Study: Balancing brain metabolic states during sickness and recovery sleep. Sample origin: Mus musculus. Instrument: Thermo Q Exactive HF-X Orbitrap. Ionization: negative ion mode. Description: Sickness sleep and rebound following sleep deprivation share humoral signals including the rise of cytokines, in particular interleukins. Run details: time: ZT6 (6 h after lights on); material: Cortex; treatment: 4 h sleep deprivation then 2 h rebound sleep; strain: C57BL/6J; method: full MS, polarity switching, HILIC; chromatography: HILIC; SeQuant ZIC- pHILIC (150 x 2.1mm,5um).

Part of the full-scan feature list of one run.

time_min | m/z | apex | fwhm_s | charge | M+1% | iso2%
19.10 | 113.0355 | 3.1e5 | 100 | - | - | -
19.12 | 96.9600 | 3.8e5 | 17 | - | - | -
19.17 | 255.2328 | 2.1e6 | 6 | - | - | -
19.21 | 115.0763 | 4.8e6 | 13 | - | - | -
19.23 | 252.9339 | 1.3e6 | 19 | - | - | -
19.25 | 138.0195 | 3.5e6 | 18 | - | - | -
19.25 | 234.9233 | 3.1e6 | 19 | - | - | -
19.25 | 112.0515 | 2.2e6 | 6 | - | - | -
19.25 | 171.1390 | 1.7e6 | 81 | - | - | -
19.25 | 212.9125 | 8.2e5 | 11 | - | - | -
19.25 | 330.9111 | 5.1e5 | 17 | - | - | -
19.25 | 394.8842 | 3.4e5 | 22 | - | - | -
19.27 | 96.9695 | 2.2e6 | 14 | - | - | -
19.27 | 312.9006 | 3.4e5 | 18 | - | - | -
19.29 | 93.0345 | 4.3e6 | 6 | - | - | -
19.31 | 265.1477 | 1.9e6 | 14 | - | - | -
19.31 | 166.9935 | 1.4e6 | 26 | - | - | -
19.31 | 325.1840 | 8.0e5 | 14 | 1 | 18 | -
19.31 | 311.1685 | 7.4e5 | 14 | 1 | 18 | -
19.31 | 264.1603 | 4.2e5 | 23 | - | - | -
19.31 | 339.1996 | 3.9e5 | 14 | 1 | 20 | -
19.31 | 235.1212 | 3.4e5 | 11 | 1 | 17 | -
19.32 | 115.0763 | 4.7e6 | 9 | - | - | -
19.32 | 121.0294 | 4.2e6 | 13 | - | - | -
19.32 | 116.9284 | 3.4e6 | 16 | - | - | -
19.32 | 255.2328 | 2.8e6 | 9 | - | - | -
19.32 | 194.9057 | 2.2e6 | 16 | - | - | -
19.32 | 220.1786 | 1.4e6 | 8 | - | - | -
19.32 | 84.0090 | 1.4e6 | 5 | - | - | -
19.32 | 112.9854 | 7.3e5 | 115 | - | - | -
19.32 | 170.9968 | 3.8e5 | 38 | - | - | -
19.36 | 205.1596 | 7.0e5 | 15 | 1 | 13 | -
19.38 | 93.0345 | 4.4e6 | 17 | - | - | -
19.38 | 248.9731 | 1.1e6 | 10 | - | - | -
19.38 | 102.0559 | 6.8e5 | 6 | - | - | -
19.38 | 233.1909 | 3.7e5 | 8 | 1 | 16 | -
19.40 | 101.0607 | 4.2e6 | 10 | - | - | -
19.40 | 143.1076 | 3.5e6 | 37 | - | - | -
19.40 | 105.9358 | 4.1e5 | 21 | - | - | -
19.42 | 172.9577 | 6.7e5 | 50 | - | - | -
19.44 | 117.9285 | 4.7e5 | 15 | - | - | -
19.46 | 89.0244 | 1.3e6 | 77 | - | - | -
19.46 | 102.0559 | 6.6e5 | 14 | - | - | -
19.50 | 116.9284 | 4.6e6 | 10 | - | - | -
19.50 | 194.9057 | 2.9e6 | 29 | - | - | -
19.50 | 96.9695 | 2.5e6 | 48 | - | - | -
19.50 | 195.9057 | 4.3e5 | 48 | - | - | -
19.52 | 112.0515 | 2.5e6 | 34 | - | - | -
19.52 | 156.9460 | 1.3e6 | 14 | - | - | -
19.53 | 151.0399 | 6.2e5 | 16 | - | - | -
19.53 | 141.0111 | 4.6e5 | 10 | 1 | 9 | 30
19.55 | 166.9935 | 1.4e6 | 14 | - | - | -
19.55 | 272.8831 | 5.0e5 | 45 | - | - | -
19.57 | 117.9285 | 5.7e5 | 85 | - | - | -
19.61 | 112.9855 | 6.9e5 | 19 | - | - | -
19.65 | 115.0399 | 9.5e5 | 124 | - | - | -
19.73 | 166.9935 | 1.1e6 | 5 | 1 | 4 | -
19.73 | 76.9700 | 3.6e5 | 138 | - | - | -
19.76 | 95.9801 | 4.6e5 | 392 | - | - | -
19.78 | 157.1232 | 4.7e6 | 93 | - | - | -
19.78 | 135.9449 | 1.6e6 | 26 | - | - | -
19.78 | 166.9935 | 1.1e6 | 10 | - | - | -
19.78 | 165.0407 | 6.9e5 | 22 | - | - | -
19.78 | 233.8715 | 6.9e5 | 42 | - | - | -
19.80 | 101.0607 | 4.4e6 | 19 | - | - | -
19.80 | 121.0293 | 4.3e6 | 9 | - | - | -
19.80 | 93.0345 | 4.2e6 | 21 | - | - | -
19.80 | 73.0294 | 3.1e6 | 72 | - | - | -
19.80 | 171.1389 | 1.7e6 | 40 | - | - | -
19.80 | 351.3109 | 8.1e5 | 48 | - | - | -
19.80 | 151.0399 | 6.3e5 | 15 | - | - | -
19.80 | 98.0246 | 4.1e5 | 36 | - | - | -
19.84 | 121.0294 | 3.9e6 | 5 | - | - | -
19.84 | 137.9404 | 6.1e5 | 103 | - | - | -
19.86 | 102.0559 | 5.8e5 | 8 | - | - | -
19.86 | 126.0307 | 5.6e5 | 101 | - | - | -
19.88 | 116.9284 | 3.6e6 | 16 | - | - | -
19.94 | 121.0294 | 4.0e6 | 5 | - | - | -
19.97 | 93.0346 | 4.0e6 | 8 | - | - | -
19.97 | 84.0090 | 1.2e6 | 7 | - | - | -
19.97 | 106.0410 | 1.1e6 | 5 | - | - | -
19.97 | 102.0559 | 5.3e5 | 5 | - | - | -
20.01 | 174.0406 | 3.3e6 | 10 | - | - | -
20.03 | 101.0607 | 4.4e6 | 13 | - | - | -
20.03 | 143.1076 | 3.5e6 | 10 | - | - | -
20.03 | 102.0559 | 5.1e5 | 8 | - | - | -
20.09 | 115.0763 | 4.7e6 | 5 | - | - | -
20.09 | 101.0607 | 4.2e6 | 5 | - | - | -
20.11 | 106.0409 | 1.2e6 | 10 | - | - | -
20.13 | 174.0406 | 3.7e6 | 9 | - | - | -
20.13 | 165.0407 | 6.3e5 | 8 | - | - | -
20.15 | 133.0141 | 7.7e5 | 52 | 1 | 4 | -
20.17 | 116.9284 | 3.7e6 | 8 | - | - | -
20.18 | 143.1076 | 3.4e6 | 7 | - | - | -
20.18 | 96.9695 | 2.3e6 | 7 | - | - | -
20.18 | 84.0090 | 1.3e6 | 67 | - | - | -
20.20 | 121.0294 | 4.2e6 | 9 | - | - | -
20.20 | 87.0451 | 3.6e6 | 76 | - | - | -
20.20 | 129.0920 | 2.7e6 | 65 | - | - | -
20.20 | 151.0399 | 6.2e5 | 31 | - | - | -
20.22 | 93.0345 | 4.2e6 | 16 | - | - | -
20.24 | 143.1076 | 3.4e6 | 8 | - | - | -
20.30 | 101.0607 | 4.4e6 | 18 | - | - | -
20.30 | 116.9284 | 3.5e6 | 9 | - | - | -
20.30 | 96.9695 | 2.2e6 | 8 | - | - | -
20.30 | 106.0409 | 1.6e6 | 6 | - | - | -
20.38 | 112.9855 | 8.3e5 | 44 | - | - | -
20.39 | 126.0308 | 6.9e5 | 25 | - | - | -
20.39 | 102.0559 | 4.7e5 | 54 | - | - | -
20.41 | 174.0407 | 4.1e6 | 37 | - | - | -
20.41 | 73.0295 | 3.0e6 | 22 | - | - | -
20.41 | 112.0515 | 2.8e6 | 31 | - | - | -
20.41 | 283.2641 | 2.0e6 | 79 | - | - | -
20.41 | 179.0560 | 1.1e6 | 36 | - | - | -
20.45 | 101.0608 | 4.1e6 | 7 | - | - | -
20.47 | 116.9285 | 3.4e6 | 10 | - | - | -
20.47 | 135.9450 | 1.0e6 | 15 | - | - | -
20.49 | 101.0607 | 4.6e6 | 14 | - | - | -
20.49 | 157.1233 | 4.4e6 | 14 | - | - | -
20.49 | 121.0294 | 4.4e6 | 14 | - | - | -
20.49 | 93.0345 | 4.2e6 | 15 | - | - | -
20.49 | 129.0920 | 2.5e6 | 9 | - | - | -
20.55 | 106.0410 | 3.6e6 | 7 | - | - | -
20.55 | 107.0362 | 4.6e5 | 7 | - | - | -
20.55 | 132.0566 | 3.9e5 | 7 | - | - | -
20.55 | 91.0301 | 3.9e5 | 7 | - | - | -
20.57 | 112.0516 | 2.1e6 | 9 | - | - | -
20.62 | 116.9284 | 3.0e6 | 25 | - | - | -
20.62 | 73.0295 | 2.9e6 | 5 | - | - | -
20.62 | 166.9936 | 1.1e6 | 29 | - | - | -
20.62 | 133.0141 | 6.7e5 | 5 | - | - | -
20.62 | 151.0399 | 6.0e5 | 8 | - | - | -
20.66 | 89.0244 | 1.1e6 | 6 | - | - | -
20.68 | 165.0407 | 6.9e5 | 38 | - | - | -
20.70 | 112.9856 | 8.3e5 | 6 | - | - | -
20.70 | 85.0295 | 5.5e5 | 28 | - | - | -
20.72 | 121.0294 | 4.4e6 | 18 | - | - | -
20.78 | 73.0294 | 2.9e6 | 11 | - | - | -
20.78 | 112.0515 | 2.2e6 | 31 | - | - | -
20.78 | 171.1389 | 1.6e6 | 75 | - | - | -
20.80 | 157.1232 | 4.5e6 | 49 | - | - | -
20.80 | 96.9695 | 2.2e6 | 52 | - | - | -
20.80 | 85.0294 | 6.4e5 | 7 | - | - | -
20.82 | 115.0399 | 9.6e5 | 117 | - | - | -
20.83 | 87.0451 | 3.8e6 | 15 | - | - | -
20.83 | 135.9449 | 1.1e6 | 40 | - | - | -
20.85 | 106.0409 | 2.3e6 | 7 | - | - | -
20.85 | 126.0308 | 7.3e5 | 28 | - | - | -
20.87 | 93.0345 | 4.1e6 | 8 | - | - | -
20.87 | 138.0195 | 3.5e6 | 102 | - | - | -
20.87 | 194.9057 | 9.1e5 | 66 | - | - | -
20.93 | 89.0243 | 1.3e6 | 48 | - | - | -
20.95 | 93.0345 | 4.1e6 | 22 | - | - | -
20.95 | 73.0294 | 3.0e6 | 8 | - | - | -
20.95 | 179.0559 | 1.0e6 | 23 | - | - | -
20.97 | 121.0293 | 4.4e6 | 8 | - | - | -
20.97 | 87.0450 | 3.8e6 | 8 | - | - | -
20.97 | 174.0406 | 3.7e6 | 8 | - | - | -
20.97 | 143.1076 | 3.5e6 | 93 | - | - | -
20.97 | 283.2640 | 2.2e6 | 264 | - | - | -
20.97 | 85.0294 | 7.4e5 | 25 | 1 | 6 | -
20.97 | 158.1266 | 4.8e5 | 282 | - | - | -
21.03 | 87.0450 | 3.7e6 | 24 | - | - | -
21.03 | 116.9284 | 2.4e6 | 21 | - | - | -
21.03 | 166.9935 | 1.2e6 | 24 | - | - | -
21.05 | 174.0406 | 3.5e6 | 5 | - | - | -
21.08 | 73.0294 | 2.9e6 | 15 | - | - | -
21.08 | 165.0407 | 6.6e5 | 23 | - | - | -
21.14 | 121.0293 | 4.2e6 | 17 | - | - | -
21.14 | 93.0345 | 4.1e6 | 15 | - | - | -
21.16 | 174.0406 | 3.4e6 | 9 | - | - | -
21.18 | 126.0307 | 8.1e5 | 28 | - | - | -
21.22 | 112.0515 | 1.8e6 | 44 | - | - | -
21.22 | 166.9935 | 1.3e6 | 9 | - | - | -
21.24 | 219.1752 | 3.4e6 | 54 | - | - | -
21.26 | 154.0872 | 4.9e5 | 79 | - | - | -
21.29 | 129.0919 | 2.7e6 | 158 | - | - | -
21.29 | 96.9695 | 2.1e6 | 21 | - | - | -
21.29 | 112.9855 | 8.9e5 | 77 | - | - | -
21.31 | 101.0607 | 4.6e6 | 22 | - | - | -
21.31 | 93.0344 | 4.3e6 | 19 | - | - | -
21.31 | 121.0293 | 4.2e6 | 15 | - | - | -
21.31 | 84.0090 | 1.3e6 | 13 | - | - | -
21.31 | 93.0012 | 7.5e5 | 21 | - | - | -
21.33 | 83.0250 | 9.2e5 | 9 | - | - | -
21.33 | 91.0300 | 4.1e5 | 17 | - | - | -
21.35 | 106.0409 | 3.1e6 | 9 | 1 | 5 | -
21.35 | 109.0405 | 8.3e5 | 9 | - | - | -
21.35 | 107.0362 | 4.2e5 | 9 | - | - | -
21.35 | 132.0565 | 3.1e5 | 8 | - | - | -
21.39 | 87.0450 | 3.7e6 | 14 | - | - | -
21.39 | 116.9284 | 1.9e6 | 7 | - | - | -
21.39 | 93.0012 | 6.9e5 | 5 | - | - | -
21.41 | 85.0294 | 7.7e5 | 18 | 1 | 6 | -
21.41 | 98.0246 | 3.9e5 | 142 | - | - | -
21.43 | 171.1389 | 1.5e6 | 7 | - | - | -
21.43 | 135.9449 | 1.0e6 | 7 | - | - | -
21.45 | 87.0450 | 3.7e6 | 5 | - | - | -
21.47 | 116.9284 | 1.8e6 | 11 | - | - | -
21.56 | 101.0606 | 4.6e6 | 21 | - | - | -
21.56 | 174.0406 | 3.2e6 | 6 | - | - | -
21.58 | 157.1232 | 4.4e6 | 29 | - | - | -
21.58 | 93.0345 | 4.0e6 | 3 | - | - | -
21.58 | 87.0450 | 3.8e6 | 16 | - | - | -
21.58 | 135.9449 | 1.1e6 | 30 | - | - | -
21.58 | 126.0307 | 8.8e5 | 11 | - | - | -
21.58 | 93.0012 | 7.8e5 | 22 | - | - | -
21.58 | 179.0559 | 7.7e5 | 13 | - | - | -
21.66 | 255.2328 | 3.2e6 | 158 | - | - | -
21.66 | 116.9284 | 1.7e6 | 9 | - | - | -
21.68 | 93.0344 | 4.1e6 | 11 | - | - | -
21.68 | 179.0559 | 8.2e5 | 8 | - | - | -
21.69 | 96.9695 | 2.0e6 | 18 | - | - | -
21.69 | 85.0294 | 7.8e5 | 19 | - | - | -
21.69 | 76.9700 | 3.4e5 | 147 | - | - | -
21.71 | 121.0293 | 4.2e6 | 21 | - | - | -
21.71 | 73.0294 | 2.9e6 | 28 | - | - | -
21.71 | 107.0362 | 4.5e5 | 14 | - | - | -
21.71 | 132.0565 | 3.6e5 | 9 | - | - | -
21.77 | 116.9284 | 1.6e6 | 42 | - | - | -
21.77 | 151.0399 | 6.5e5 | 79 | - | - | -
21.83 | 106.0409 | 2.2e6 | 8 | - | - | -
21.83 | 107.0362 | 6.8e5 | 7 | - | - | -
21.83 | 132.0565 | 4.3e5 | 6 | - | - | -
21.83 | 91.0300 | 3.6e5 | 8 | - | - | -
21.83 | 148.0515 | 3.1e5 | 7 | - | - | -
21.85 | 138.0195 | 3.4e6 | 7 | - | - | -
21.87 | 93.0345 | 4.1e6 | 7 | - | - | -
21.87 | 174.0406 | 3.3e6 | 6 | - | - | -
21.87 | 179.0560 | 8.6e5 | 24 | - | - | -
21.87 | 165.0407 | 6.5e5 | 14 | - | - | -
21.87 | 154.0872 | 5.2e5 | 52 | - | - | -
21.90 | 102.0559 | 4.0e5 | 55 | - | - | -
21.92 | 115.0763 | 4.9e6 | 8 | - | - | -
21.98 | 121.0294 | 4.4e6 | 7 | - | - | -
21.98 | 87.0451 | 3.7e6 | 23 | - | - | -
21.98 | 174.0407 | 3.4e6 | 8 | - | - | -
21.98 | 96.9696 | 2.0e6 | 7 | - | - | -
21.98 | 112.0516 | 1.7e6 | 6 | - | - | -
21.98 | 84.0090 | 1.2e6 | 39 | - | - | -
21.98 | 126.0307 | 8.2e5 | 26 | - | - | -
21.98 | 85.0295 | 7.8e5 | 8 | - | - | -
22.00 | 101.0607 | 4.4e6 | 7 | - | - | -
22.00 | 166.9936 | 9.9e5 | 14 | 1 | 5 | -
22.02 | 87.0451 | 3.6e6 | 6 | - | - | -
22.04 | 96.9695 | 2.2e6 | 6 | - | - | -
22.06 | 106.0409 | 2.2e6 | 5 | - | - | -
22.06 | 112.0515 | 1.9e6 | 41 | - | - | -
22.06 | 107.0362 | 3.9e5 | 5 | - | - | -
22.10 | 143.1075 | 3.5e6 | 40 | - | - | -
22.11 | 93.0012 | 7.1e5 | 27 | - | - | -
22.13 | 237.1243 | 2.4e6 | 154 | - | - | -
22.17 | 121.0293 | 4.3e6 | 9 | - | - | -
22.19 | 87.0450 | 3.7e6 | 15 | - | - | -
22.19 | 219.1752 | 3.6e6 | 33 | - | - | -
22.19 | 73.0294 | 2.9e6 | 29 | - | - | -
22.21 | 101.0606 | 4.5e6 | 31 | - | - | -
22.21 | 174.0406 | 3.3e6 | 25 | - | - | -
22.23 | 126.0307 | 7.7e5 | 11 | - | - | -
22.29 | 96.9695 | 2.0e6 | 28 | - | - | -
22.29 | 84.0090 | 1.3e6 | 69 | - | - | -
22.29 | 166.9935 | 1.3e6 | 23 | 1 | 3 | -
22.34 | 106.0409 | 2.9e6 | 9 | - | - | -
22.34 | 179.0559 | 8.2e5 | 21 | - | - | -
22.34 | 132.0565 | 3.5e5 | 5 | - | - | -
22.36 | 121.0293 | 4.2e6 | 14 | - | - | -
22.36 | 89.0243 | 1.4e6 | 48 | - | - | -
22.36 | 152.0351 | 4.2e5 | 42 | 1 | 8 | -
22.42 | 93.0344 | 4.2e6 | 24 | - | - | -
22.42 | 121.0293 | 4.2e6 | 5 | - | - | -
22.42 | 171.1389 | 1.6e6 | 60 | - | - | -
22.42 | 199.1702 | 9.7e5 | 47 | - | - | -
22.42 | 93.0012 | 7.4e5 | 53 | - | - | -
22.42 | 165.0406 | 7.3e5 | 16 | - | - | -
22.42 | 105.0556 | 5.3e5 | 348 | - | - | -
22.44 | 106.0409 | 2.1e6 | 5 | - | - | -
22.44 | 85.0294 | 7.6e5 | 40 | - | - | -
22.48 | 121.0293 | 4.1e6 | 10 | - | - | -
22.48 | 219.1752 | 3.4e6 | 7 | - | - | -
22.48 | 116.9284 | 1.4e6 | 38 | - | - | -
22.48 | 163.0622 | 5.5e5 | 6 | - | - | -
22.48 | 82.0410 | 3.7e5 | 11 | - | - | -
22.48 | 122.0358 | 3.2e5 | 10 | - | - | -
22.52 | 73.0294 | 2.8e6 | 7 | - | - | -
22.53 | 87.0450 | 3.6e6 | 17 | - | - | -
22.53 | 138.0195 | 3.6e6 | 39 | - | - | -
22.53 | 174.0406 | 3.3e6 | 7 | - | - | -
22.53 | 106.0409 | 2.1e6 | 7 | - | - | -
22.53 | 126.0307 | 6.8e5 | 13 | - | - | -
22.57 | 101.0607 | 4.1e6 | 11 | - | - | -
22.57 | 93.0344 | 3.8e6 | 8 | - | - | -
22.57 | 107.0362 | 1.4e6 | 5 | - | - | -
22.57 | 132.0565 | 1.0e6 | 5 | - | - | -
22.57 | 121.0518 | 6.7e5 | 5 | - | - | -
22.57 | 148.0515 | 5.4e5 | 5 | - | - | -
22.57 | 145.0518 | 5.3e5 | 5 | - | - | -
22.57 | 134.0358 | 4.3e5 | 5 | - | - | -
22.57 | 136.0514 | 3.7e5 | 10 | - | - | -
22.57 | 133.0518 | 3.7e5 | 10 | - | - | -
22.57 | 175.0623 | 3.4e5 | 9 | - | - | -
22.57 | 120.0565 | 3.0e5 | 11 | - | - | -
22.61 | 166.9935 | 1.5e6 | 13 | - | - | -
22.65 | 174.0406 | 3.1e6 | 32 | - | - | -
22.73 | 78.9590 | 3.9e5 | 9 | - | - | -
22.74 | 121.0293 | 4.1e6 | 10 | - | - | -
22.74 | 219.1752 | 3.5e6 | 27 | - | - | -
22.74 | 87.0450 | 3.5e6 | 9 | - | - | -
22.74 | 255.2328 | 2.9e6 | 27 | - | - | -
22.74 | 73.0294 | 2.8e6 | 27 | - | - | -
22.74 | 237.1243 | 2.2e6 | 44 | - | - | -
22.74 | 96.9695 | 2.0e6 | 40 | - | - | -
22.74 | 112.0515 | 1.8e6 | 11 | - | - | -
22.74 | 165.0407 | 6.3e5 | 13 | - | - | -
22.78 | 89.0243 | 1.5e6 | 42 | - | - | -
22.78 | 109.0406 | 1.3e6 | 5 | - | - | -
22.78 | 107.0362 | 1.1e6 | 5 | - | - | -
22.78 | 83.0250 | 1.0e6 | 8 | - | - | -
22.78 | 91.0300 | 6.9e5 | 5 | - | - | -
22.78 | 132.0565 | 6.7e5 | 5 | - | - | -
22.78 | 163.0623 | 4.6e5 | 6 | - | - | -
22.78 | 120.0565 | 4.4e5 | 5 | - | - | -
22.78 | 145.0518 | 4.2e5 | 6 | - | - | -
22.78 | 136.0514 | 4.0e5 | 5 | - | - | -
22.78 | 121.0518 | 3.9e5 | 6 | - | - | -
22.78 | 148.0514 | 3.8e5 | 5 | - | - | -
22.78 | 110.0358 | 3.7e5 | 8 | - | - | -
22.78 | 82.0410 | 3.7e5 | 5 | - | - | -
22.78 | 133.0518 | 3.3e5 | 6 | - | - | -
22.78 | 105.0457 | 3.3e5 | 7 | - | - | -
22.78 | 130.0408 | 3.1e5 | 6 | - | - | -
22.78 | 150.0670 | 3.0e5 | 5 | - | - | -
22.80 | 152.0351 | 4.1e5 | 10 | - | - | -
22.82 | 87.0450 | 3.5e6 | 5 | - | - | -
22.84 | 143.1075 | 3.3e6 | 37 | - | - | -
22.84 | 115.0399 | 9.3e5 | 68 | - | - | -
22.86 | 138.0195 | 3.4e6 | 27 | - | - | -
22.86 | 166.9935 | 1.1e6 | 11 | - | - | -
22.88 | 101.0607 | 4.2e6 | 9 | - | - | -
22.88 | 93.0345 | 4.0e6 | 15 | - | - | -
22.90 | 126.0307 | 6.8e5 | 21 | 1 | 5 | -
22.95 | 87.0450 | 3.6e6 | 15 | - | - | -
22.95 | 151.0399 | 6.6e5 | 65 | - | - | -
22.97 | 85.0294 | 7.8e5 | 34 | - | - | -
23.03 | 106.0409 | 1.8e6 | 10 | - | - | -
23.05 | 101.0242 | 5.6e5 | 6 | - | - | -
23.07 | 91.0220 | 4.8e6 | 26 | - | - | -
23.07 | 219.1752 | 3.3e6 | 5 | - | - | -
23.09 | 93.0344 | 4.1e6 | 8 | - | - | -
23.09 | 255.2327 | 2.9e6 | 9 | - | - | -
23.13 | 93.0012 | 7.0e5 | 13 | - | - | -
23.15 | 174.0405 | 3.0e6 | 5 | - | - | -
23.16 | 112.0515 | 1.7e6 | 15 | - | - | -
23.18 | 121.0294 | 4.1e6 | 9 | - | - | -
23.18 | 138.0195 | 3.3e6 | 13 | - | - | -
23.20 | 93.0345 | 3.8e6 | 3 | - | - | -
23.20 | 174.0406 | 2.9e6 | 8 | - | - | -
23.20 | 73.0294 | 2.7e6 | 9 | - | - | -
23.20 | 106.0409 | 2.4e6 | 5 | - | - | -
23.24 | 101.0607 | 4.1e6 | 7 | - | - | -
23.24 | 93.0345 | 3.9e6 | 5 | - | - | -
23.24 | 87.0450 | 3.7e6 | 16 | - | - | -
23.26 | 255.2328 | 3.0e6 | 16 | - | - | -
23.28 | 121.0293 | 4.0e6 | 13 | - | - | -
23.28 | 93.0344 | 3.9e6 | 3 | - | - | -
23.28 | 138.0195 | 3.4e6 | 8 | - | - | -
23.28 | 143.1075 | 3.3e6 | 11 | - | - | -
23.28 | 106.0409 | 2.1e6 | 5 | - | - | -
23.30 | 91.0220 | 4.9e6 | 7 | - | - | -
23.30 | 84.0090 | 1.2e6 | 11 | - | - | -
23.34 | 73.0294 | 2.8e6 | 8 | - | - | -
23.36 | 106.0409 | 2.4e6 | 3 | - | - | -
23.41 | 143.1076 | 3.2e6 | 5 | - | - | -
23.45 | 87.0450 | 3.6e6 | 18 | - | - | -
23.45 | 174.0406 | 3.0e6 | 16 | - | - | -
23.45 | 112.0515 | 1.6e6 | 15 | - | - | -
23.47 | 73.0294 | 2.7e6 | 8 | - | - | -
23.51 | 93.0345 | 4.0e6 | 6 | - | - | -
23.51 | 93.0012 | 7.0e5 | 11 | - | - | -
23.53 | 166.9935 | 1.1e6 | 11 | - | - | -
23.55 | 128.0351 | 4.5e6 | 6 | - | - | -
23.55 | 107.0362 | 6.0e5 | 5 | - | - | -
23.55 | 136.0514 | 3.7e5 | 5 | - | - | -
23.55 | 121.0518 | 3.1e5 | 5 | - | - | -
23.55 | 163.0622 | 3.0e5 | 6 | - | - | -
23.57 | 165.0407 | 6.7e5 | 19 | - | - | -
23.58 | 93.0344 | 4.0e6 | 3 | - | - | -
23.58 | 121.0293 | 3.9e6 | 18 | - | - | -
23.58 | 126.0307 | 7.3e5 | 30 | - | - | -
23.60 | 174.0406 | 2.8e6 | 6 | - | - | -
23.62 | 143.1075 | 3.3e6 | 7 | - | - | -
23.62 | 255.2328 | 3.1e6 | 13 | - | - | -
23.62 | 96.9695 | 1.9e6 | 57 | - | - | -
23.62 | 112.0515 | 1.3e6 | 7 | - | - | -
23.64 | 101.0606 | 4.4e6 | 45 | - | - | -
23.64 | 121.0293 | 4.0e6 | 8 | - | - | -
23.64 | 93.0344 | 3.9e6 | 6 | - | - | -
23.64 | 219.1752 | 3.4e6 | 56 | - | - | -
23.64 | 171.1389 | 1.5e6 | 77 | - | - | -
23.66 | 129.0920 | 2.5e6 | 88 | - | - | -
23.72 | 115.0763 | 4.8e6 | 5 | - | - | -
